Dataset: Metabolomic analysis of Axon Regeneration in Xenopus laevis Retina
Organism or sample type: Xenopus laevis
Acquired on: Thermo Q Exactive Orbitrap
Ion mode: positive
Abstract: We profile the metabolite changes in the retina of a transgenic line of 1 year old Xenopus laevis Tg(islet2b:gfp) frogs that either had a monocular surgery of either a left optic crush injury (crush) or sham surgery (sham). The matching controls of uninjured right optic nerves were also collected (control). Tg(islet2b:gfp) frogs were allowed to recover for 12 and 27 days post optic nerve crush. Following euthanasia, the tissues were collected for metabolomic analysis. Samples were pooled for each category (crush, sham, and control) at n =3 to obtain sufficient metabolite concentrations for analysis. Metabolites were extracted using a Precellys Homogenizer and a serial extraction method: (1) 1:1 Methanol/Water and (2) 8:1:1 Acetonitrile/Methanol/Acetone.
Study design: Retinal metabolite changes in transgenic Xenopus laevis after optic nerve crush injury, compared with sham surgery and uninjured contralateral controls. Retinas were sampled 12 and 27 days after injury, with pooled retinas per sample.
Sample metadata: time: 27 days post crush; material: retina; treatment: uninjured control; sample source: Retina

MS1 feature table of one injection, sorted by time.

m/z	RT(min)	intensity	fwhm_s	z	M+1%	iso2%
146.1172	13.08	4.0e5	3	1	8	-
277.1133	13.08	3.3e5	3	1	19	-
360.3613	13.08	2.9e5	3	1	26	-
217.1041	13.08	2.9e5	3	-	-	-
296.2940	13.08	2.2e5	3	1	21	-
313.1976	13.08	2.1e5	3	-	-	-
346.3095	13.08	1.9e5	3	1	21	-
337.1454	13.08	1.9e5	3	-	-	-
215.1249	13.08	1.7e5	3	-	-	-
196.2055	13.08	1.6e5	3	-	-	-
132.1017	13.08	1.5e5	3	-	-	-
118.1226	13.08	1.5e5	3	-	-	-
104.1072	13.10	3.7e5	6	-	-	-
86.0968	13.20	1.5e6	3	-	-	-
273.1665	13.24	1.7e6	4	1	13	-
300.3253	13.24	1.7e6	4	1	18	-
263.0882	13.24	1.6e6	4	1	20	4
79.9902	13.24	1.5e6	4	1	3	7
353.1444	13.24	1.4e6	4	-	-	-
360.3614	13.24	9.7e5	4	1	26	-
102.1280	13.24	9.6e5	5	-	-	-
333.3335	13.24	9.6e5	4	1	13	-
217.1042	13.24	9.6e5	4	-	-	-
313.1977	13.24	6.8e5	4	-	-	-
87.0921	13.24	5.9e5	4	-	-	-
346.3095	13.24	5.6e5	4	-	-	-
286.3370	13.24	5.4e5	4	-	-	-
331.2081	13.24	5.4e5	4	1	17	-
196.2056	13.24	4.7e5	4	-	-	-
111.0918	13.24	4.7e5	5	1	5	-
95.0607	13.24	3.7e5	4	-	-	-
576.4091	13.24	3.7e5	4	1	32	-
318.2914	13.24	3.7e5	4	1	18	25
305.1562	13.24	3.7e5	4	-	-	-
280.2992	13.24	3.5e5	4	1	18	-
330.3146	13.24	3.4e5	4	1	26	-
270.2784	13.24	3.4e5	4	-	-	-
228.2681	13.24	3.0e5	4	-	-	-
597.3384	13.24	3.0e5	4	1	34	-
493.3123	13.24	2.9e5	4	1	30	-
302.2835	13.24	2.6e5	4	-	-	-
349.1823	13.24	2.5e5	4	-	-	-
581.3646	13.24	2.5e5	4	1	27	-
537.3384	13.24	2.5e5	4	1	35	-
342.3357	13.24	2.5e5	4	-	-	-
121.0163	13.24	2.5e5	4	-	-	-
553.3123	13.24	2.2e5	4	1	30	-
226.9509	13.24	2.2e5	3	-	-	-
81.0452	13.24	2.2e5	5	-	-	-
314.3045	13.24	2.2e5	4	-	-	-
115.1230	13.24	2.1e5	4	-	-	-
625.3907	13.24	1.7e5	4	-	-	-
374.3408	13.24	1.7e5	4	1	16	-
511.0843	13.24	1.7e5	4	-	-	-
685.3909	13.24	1.7e5	4	-	-	-
326.3772	13.24	1.7e5	4	1	30	-
105.1105	13.31	1.9e6	4	-	-	-
167.1539	13.31	1.9e6	4	1	10	-
300.3252	13.31	1.7e6	4	-	-	-
144.9818	13.31	1.4e6	4	1	5	46
146.1172	13.31	1.3e6	4	-	-	-
79.9902	13.31	1.2e6	4	-	-	-
360.3614	13.31	1.1e6	4	-	-	-
277.1133	13.31	9.1e5	4	1	18	-
296.2940	13.31	7.8e5	4	-	-	-
215.1249	13.31	7.6e5	4	1	12	-
337.1454	13.31	7.1e5	8	1	24	-
132.1017	13.31	6.1e5	4	-	-	-
346.3094	13.31	5.4e5	4	-	-	-
240.1799	13.31	5.3e5	4	1	9	-
118.1226	13.31	5.3e5	4	-	-	-
130.1589	13.31	5.2e5	4	-	-	-
203.1750	13.31	4.9e5	4	-	-	-
193.1331	13.31	4.5e5	4	1	15	-
312.2888	13.31	4.5e5	4	1	27	-
255.1560	13.31	4.3e5	7	-	-	-
296.2424	13.31	4.3e5	4	-	-	-
354.1477	13.31	4.2e5	4	-	-	-
153.1383	13.31	4.0e5	4	-	-	-
182.1900	13.31	4.0e5	4	-	-	-
125.1072	13.31	3.9e5	4	-	-	-
116.1070	13.31	3.9e5	4	-	-	-
155.1441	13.31	3.8e5	4	-	-	-
330.3145	13.31	3.8e5	4	-	-	-
87.0921	13.31	3.7e5	5	-	-	-
620.4351	13.31	3.7e5	4	-	-	-
318.2783	13.31	3.7e5	4	-	-	-
371.0913	13.31	3.7e5	4	-	-	-
250.2006	13.31	3.6e5	4	-	-	-
100.1123	13.31	3.6e5	7	1	8	-
664.4612	13.31	3.4e5	4	1	26	-
119.1179	13.31	3.3e5	4	-	-	-
114.1278	13.31	3.3e5	5	-	-	-
532.3830	13.31	3.3e5	4	-	-	-
264.0915	13.31	3.2e5	4	-	-	-
308.2422	13.31	3.1e5	4	1	16	-
254.2835	13.31	3.0e5	4	-	-	-
597.3382	13.31	2.8e5	4	-	-	-
222.1694	13.31	2.7e5	5	-	-	-
336.2733	13.31	2.7e5	4	1	27	-
302.2833	13.31	2.7e5	4	1	25	-
268.2111	13.31	2.5e5	5	-	-	-
127.1229	13.31	2.3e5	5	-	-	-
344.2270	13.31	2.3e5	4	-	-	-
488.3568	13.31	2.2e5	5	1	25	-
314.3044	13.31	2.2e5	4	1	23	-
173.0781	13.31	2.2e5	5	-	-	-
342.1009	13.31	2.2e5	4	-	-	-
123.0791	13.31	2.2e5	8	-	-	-
89.1158	13.31	2.0e5	4	-	-	-
172.1692	13.31	2.0e5	5	-	-	-
226.9509	13.31	2.0e5	5	-	-	-
708.4873	13.31	2.0e5	4	-	-	-
685.3907	13.31	2.0e5	4	-	-	-
158.1536	13.31	1.9e5	4	-	-	-
97.0763	13.31	1.9e5	9	-	-	-
272.2940	13.31	1.9e5	5	-	-	-
160.1328	13.31	1.8e5	4	-	-	-
115.1230	13.31	1.8e5	4	-	-	-
511.0843	13.31	1.6e5	4	-	-	-
277.0769	13.31	1.6e5	5	-	-	-
405.0522	13.31	1.6e5	4	-	-	-
278.2319	13.31	1.6e5	4	-	-	-
212.1487	13.31	1.5e5	4	-	-	-
88.1124	13.38	9.2e5	4	-	-	-
102.0915	13.39	1.8e6	4	-	-	-
217.1042	13.39	1.8e6	4	1	8	-
277.1134	13.39	1.5e6	4	1	18	-
360.3614	13.39	1.5e6	4	1	26	-
296.2940	13.39	1.2e6	4	1	20	-
132.1017	13.39	1.1e6	4	1	8	8
313.1976	13.39	9.3e5	4	1	19	-
130.1589	13.39	9.0e5	4	1	9	-
118.1227	13.39	8.8e5	4	1	8	-
337.1455	13.39	8.4e5	4	1	23	-
346.3095	13.39	8.1e5	4	1	24	-
196.2056	13.39	8.0e5	4	1	14	-
215.1249	13.39	7.8e5	4	1	11	-
153.1383	13.39	7.7e5	4	-	-	-
331.2082	13.39	7.5e5	4	1	18	-
125.1073	13.39	7.4e5	4	-	-	-
261.1302	13.39	7.3e5	4	1	12	-
155.1442	13.39	6.7e5	4	-	-	-
111.0918	13.39	6.6e5	4	-	-	-
312.2888	13.39	6.5e5	4	1	21	-
240.1799	13.39	6.5e5	4	1	10	-
255.1560	13.39	6.2e5	4	1	12	-
182.1900	13.39	5.8e5	4	1	16	-
203.1750	13.39	5.8e5	4	1	11	-
305.1562	13.39	5.7e5	4	1	15	-
270.2785	13.39	5.5e5	4	1	18	-
371.0913	13.39	5.5e5	4	1	25	-
193.1332	13.39	5.4e5	4	-	-	-
296.2424	13.39	5.3e5	4	1	12	-
254.2836	13.39	5.1e5	4	-	-	-
330.3146	13.39	5.0e5	4	1	26	-
318.2783	13.39	4.9e5	4	1	24	-
139.1227	13.39	4.6e5	4	-	-	-
576.4092	13.39	4.6e5	4	1	32	-
318.2914	13.39	4.5e5	4	1	20	45
116.1071	13.39	4.5e5	4	-	-	-
280.2992	13.39	4.4e5	4	1	27	-
308.2423	13.39	4.4e5	4	1	16	-
302.2834	13.39	4.4e5	4	1	18	-
336.2735	13.39	4.2e5	4	1	14	-
532.3830	13.39	4.0e5	4	1	34	-
620.4354	13.39	3.9e5	4	1	33	-
119.1179	13.39	3.9e5	4	-	-	-
493.3123	13.39	3.8e5	4	1	22	-
228.2681	13.39	3.7e5	4	1	17	-
349.1824	13.39	3.7e5	4	-	-	-
127.1229	13.39	3.6e5	4	-	-	-
597.3385	13.39	3.5e5	4	1	36	-
226.9509	13.39	3.5e5	4	-	-	-
342.3358	13.39	3.5e5	4	1	19	-
114.1278	13.39	3.4e5	4	-	-	-
314.3045	13.39	3.4e5	4	1	22	-
537.3385	13.39	3.3e5	4	1	34	-
641.3647	13.39	3.3e5	4	1	38	-
344.2270	13.39	3.2e5	4	1	13	-
158.1536	13.39	3.1e5	4	-	-	-
664.4614	13.39	3.1e5	4	1	34	-
553.3124	13.39	3.1e5	4	1	36	-
326.3772	13.39	3.0e5	4	-	-	-
581.3646	13.39	2.9e5	4	1	36	-
387.0861	13.39	2.8e5	4	1	31	21
222.1695	13.39	2.7e5	4	-	-	-
348.3252	13.39	2.7e5	4	1	25	22
141.1383	13.39	2.7e5	4	-	-	-
250.2007	13.39	2.7e5	4	-	-	-
495.0893	13.39	2.7e5	4	-	-	-
242.2836	13.39	2.7e5	4	-	-	-
251.1847	13.39	2.7e5	4	-	-	-
268.2111	13.39	2.6e5	4	-	-	-
233.2007	13.39	2.5e5	4	-	-	-
172.1692	13.39	2.5e5	4	-	-	-
405.0522	13.39	2.5e5	4	1	28	35
272.2941	13.39	2.4e5	4	-	-	-
708.4876	13.39	2.4e5	4	1	34	-
160.1329	13.39	2.4e5	4	-	-	-
488.3568	13.39	2.4e5	4	1	28	-
350.1659	13.39	2.3e5	4	-	-	-
144.1380	13.39	2.3e5	4	-	-	-
625.3907	13.39	2.3e5	4	-	-	-
393.2084	13.39	2.3e5	4	-	-	-
374.3408	13.39	2.3e5	4	1	24	-
388.2530	13.39	2.2e5	4	-	-	-
342.1009	13.39	2.2e5	4	-	-	-
195.1223	13.39	2.2e5	4	-	-	-
118.0863	13.39	2.1e5	4	-	-	-
479.0944	13.39	2.1e5	4	1	26	-
173.0781	13.39	2.1e5	4	-	-	-
212.1487	13.39	2.1e5	4	-	-	-
116.1434	13.39	2.0e5	4	-	-	-
685.3908	13.39	2.0e5	4	1	44	-
409.1823	13.39	2.0e5	4	-	-	-
294.2785	13.39	2.0e5	4	-	-	-
449.2862	13.39	2.0e5	5	1	26	-
368.4241	13.39	1.9e5	4	-	-	-
509.2865	13.39	1.9e5	4	1	31	-
425.2862	13.39	1.9e5	4	1	32	-
511.0842	13.39	1.9e5	4	-	-	-
226.0116	13.39	1.9e5	4	-	-	-
186.1848	13.39	1.9e5	4	-	-	-
729.4167	13.39	1.8e5	4	-	-	-
122.0964	13.39	1.8e5	4	-	-	-
270.3147	13.39	1.7e5	4	-	-	-
365.1563	13.39	1.7e5	4	-	-	-
432.2793	13.39	1.7e5	4	-	-	-
228.2317	13.39	1.7e5	4	-	-	-
196.1441	13.39	1.7e5	6	-	-	-
301.0744	13.39	1.6e5	4	-	-	-
453.2085	13.39	1.6e5	5	-	-	-
200.2004	13.39	1.6e5	4	-	-	-
155.1540	13.39	1.6e5	4	-	-	-
242.2472	13.39	1.6e5	4	-	-	-
329.1926	13.39	1.6e5	4	-	-	-
321.1301	13.39	1.5e5	4	-	-	-
129.1385	13.39	1.5e5	8	-	-	-
341.2652	13.39	1.5e5	4	-	-	-
141.1020	13.39	1.5e5	4	-	-	-
208.0389	13.39	1.5e5	4	-	-	-
102.1280	13.41	1.7e6	4	1	6	-
83.0609	13.41	1.4e6	4	-	-	-
87.1002	13.41	8.0e5	4	-	-	-
95.0607	13.41	5.8e5	4	-	-	-
79.9902	13.41	5.6e5	4	-	-	-
100.1124	13.41	4.9e5	3	-	-	-
103.0950	13.41	3.8e5	4	-	-	-
97.0763	13.41	3.6e5	4	-	-	-
89.1158	13.41	2.7e5	4	-	-	-
81.0452	13.41	2.6e5	4	-	-	-
123.0791	13.41	2.2e5	4	-	-	-
90.0917	13.41	1.7e5	5	-	-	-
144.9819	13.48	2.2e6	4	1	4	46
353.1445	13.48	2.1e6	4	-	-	-
83.0608	13.48	2.0e6	4	-	-	-
217.1042	13.48	1.5e6	4	1	10	-
277.1134	13.48	1.4e6	4	-	-	-
360.3615	13.48	1.4e6	4	1	28	-
87.1002	13.48	1.3e6	4	-	-	-
132.1018	13.48	1.2e6	4	-	-	-
296.2941	13.48	1.2e6	4	1	23	-
111.0918	13.48	1.1e6	4	1	6	-
118.1227	13.48	1.1e6	4	-	-	-
100.1124	13.48	1.0e6	4	-	-	-
130.1589	13.48	1.0e6	4	-	-	-
95.0607	13.48	9.8e5	4	-	-	-
313.1977	13.48	9.2e5	4	-	-	-
337.1454	13.48	8.6e5	7	1	23	-
215.1250	13.48	8.5e5	4	-	-	-
125.1073	13.48	8.3e5	4	-	-	-
261.1302	13.48	8.1e5	4	-	-	-
346.3096	13.48	8.1e5	4	1	25	-
331.2082	13.48	7.9e5	4	1	16	-
196.2056	13.48	7.5e5	4	-	-	-
153.1383	13.48	7.4e5	4	-	-	-
79.9902	13.48	6.7e5	4	-	-	-
203.1750	13.48	6.6e5	4	-	-	-
103.0950	13.48	6.4e5	4	-	-	-
182.1900	13.48	6.3e5	4	-	-	-
240.1800	13.48	6.2e5	4	-	-	-
155.1442	13.48	6.1e5	4	-	-	-
116.1071	13.48	5.9e5	4	-	-	-
270.2785	13.48	5.9e5	4	1	20	-
312.2888	13.48	5.8e5	7	-	-	-
139.1227	13.48	5.7e5	4	-	-	-
305.1563	13.48	5.6e5	4	-	-	-
81.0452	13.48	5.6e5	4	-	-	-
193.1332	13.48	5.5e5	4	1	12	-
114.1278	13.48	5.4e5	4	-	-	-
255.1560	13.48	5.4e5	4	-	-	-
97.0763	13.48	5.3e5	4	-	-	-
89.1159	13.48	5.2e5	4	-	-	-
371.0913	13.48	5.1e5	4	1	28	-
119.1179	13.48	5.1e5	4	-	-	-
576.4093	13.48	4.7e5	4	1	35	-
318.2784	13.48	4.7e5	4	-	-	-
296.2424	13.48	4.7e5	4	-	-	-
620.4355	13.48	4.7e5	4	1	27	-
330.3147	13.48	4.5e5	4	-	-	-
123.0791	13.48	4.4e5	4	-	-	-
302.2834	13.48	4.2e5	4	1	28	-
532.3831	13.48	4.2e5	4	1	29	-
280.2992	13.48	4.1e5	4	-	-	-
127.1229	13.48	4.1e5	4	-	-	-
254.2836	13.48	4.0e5	4	-	-	-
228.2681	13.48	3.9e5	4	-	-	-
493.3124	13.48	3.9e5	4	1	32	-
342.3358	13.48	3.5e5	7	-	-	-
308.2423	13.48	3.5e5	4	-	-	-
226.9509	13.48	3.4e5	4	-	-	-
641.3645	13.48	3.3e5	4	-	-	-
158.1537	13.48	3.3e5	4	-	-	-
387.0862	13.48	3.3e5	4	-	-	-
301.0744	13.48	3.3e5	5	-	-	-
336.2735	13.48	3.2e5	4	-	-	-
251.1848	13.48	3.1e5	4	-	-	-
553.3125	13.48	3.1e5	4	-	-	-
348.3252	13.48	3.0e5	4	-	-	-
597.3384	13.48	3.0e5	7	1	41	-
168.1573	13.48	3.0e5	4	-	-	-
349.1823	13.48	3.0e5	7	-	-	-
250.2007	13.48	3.0e5	4	-	-	-
405.0523	13.48	3.0e5	4	-	-	-
581.3647	13.48	2.9e5	4	-	-	-
664.4615	13.48	2.8e5	4	1	43	-
488.3569	13.48	2.8e5	4	1	26	-
495.0893	13.48	2.8e5	4	1	39	-
326.3773	13.48	2.7e5	4	1	19	-
222.1695	13.48	2.7e5	3	-	-	-
212.1488	13.48	2.7e5	4	-	-	-
144.1381	13.48	2.7e5	3	-	-	-
90.0917	13.48	2.6e5	4	-	-	-
344.2270	13.48	2.5e5	4	-	-	-
160.1329	13.48	2.5e5	4	-	-	-
172.1692	13.48	2.5e5	4	-	-	-
320.2941	13.48	2.3e5	4	-	-	-
685.3910	13.48	2.3e5	4	-	-	-
268.2111	13.48	2.2e5	4	-	-	-
116.1435	13.48	2.2e5	4	-	-	-
350.1659	13.48	2.2e5	5	-	-	-
118.0863	13.48	2.2e5	4	-	-	-
374.3407	13.48	2.1e5	7	-	-	-
708.4879	13.48	2.1e5	4	1	43	-
294.2785	13.48	2.1e5	4	-	-	-
625.3907	13.48	2.1e5	6	-	-	-
108.0809	13.48	2.1e5	4	-	-	-
425.2863	13.48	2.1e5	4	-	-	-
94.0655	13.48	2.1e5	4	-	-	-
103.1313	13.48	2.1e5	4	-	-	-
242.2837	13.48	2.1e5	4	-	-	-
101.1076	13.48	2.0e5	6	-	-	-
328.2320	13.48	1.9e5	6	-	-	-
368.4242	13.48	1.9e5	4	-	-	-
432.2794	13.48	1.9e5	6	-	-	-
365.1563	13.48	1.9e5	7	-	-	-
437.2346	13.48	1.9e5	8	-	-	-
88.0761	13.48	1.8e5	10	-	-	-
155.1539	13.48	1.8e5	4	-	-	-
122.0964	13.48	1.8e5	4	-	-	-
409.1825	13.48	1.8e5	4	-	-	-
186.1848	13.48	1.8e5	6	-	-	-
106.0865	13.48	1.8e5	6	-	-	-
321.1301	13.48	1.7e5	4	-	-	-
169.1696	13.48	1.7e5	4	-	-	-
195.1224	13.48	1.7e5	4	-	-	-
328.3202	13.48	1.7e5	4	-	-	-
509.2866	13.48	1.7e5	4	-	-	-
270.3148	13.48	1.7e5	4	-	-	-
158.9637	13.48	1.7e5	4	-	-	-
200.2005	13.48	1.7e5	4	-	-	-
141.1020	13.48	1.7e5	4	-	-	-
278.0666	13.48	1.6e5	6	-	-	-
391.1923	13.48	1.6e5	6	-	-	-
117.1023	13.48	1.6e5	4	-	-	-
341.2653	13.48	1.6e5	8	-	-	-
669.4169	13.48	1.6e5	6	-	-	-
242.2472	13.48	1.5e5	7	-	-	-
75.0940	13.48	1.5e5	6	-	-	-
183.1619	13.48	1.5e5	4	-	-	-
511.0842	13.50	1.6e5	7	-	-	-
354.1477	13.53	5.4e5	7	-	-	-
264.0915	13.53	4.6e5	6	-	-	-
318.2913	13.53	4.2e5	6	-	-	-
141.1383	13.53	2.9e5	7	-	-	-
314.3044	13.53	2.8e5	7	-	-	-
537.3385	13.53	2.8e5	7	-	-	-
278.1166	13.53	2.8e5	4	-	-	-
233.2006	13.53	2.6e5	4	-	-	-
393.2083	13.53	2.4e5	4	-	-	-
173.0781	13.53	2.1e5	4	-	-	-
449.2862	13.53	2.1e5	6	-	-	-
388.2529	13.53	2.1e5	4	-	-	-
272.2940	13.53	2.1e5	7	-	-	-
284.3387	13.53	2.0e5	6	-	-	-
479.0944	13.53	1.7e5	6	-	-	-
147.1206	13.53	1.7e5	7	-	-	-
342.1008	13.53	1.7e5	4	-	-	-
150.1274	13.53	1.5e5	6	-	-	-
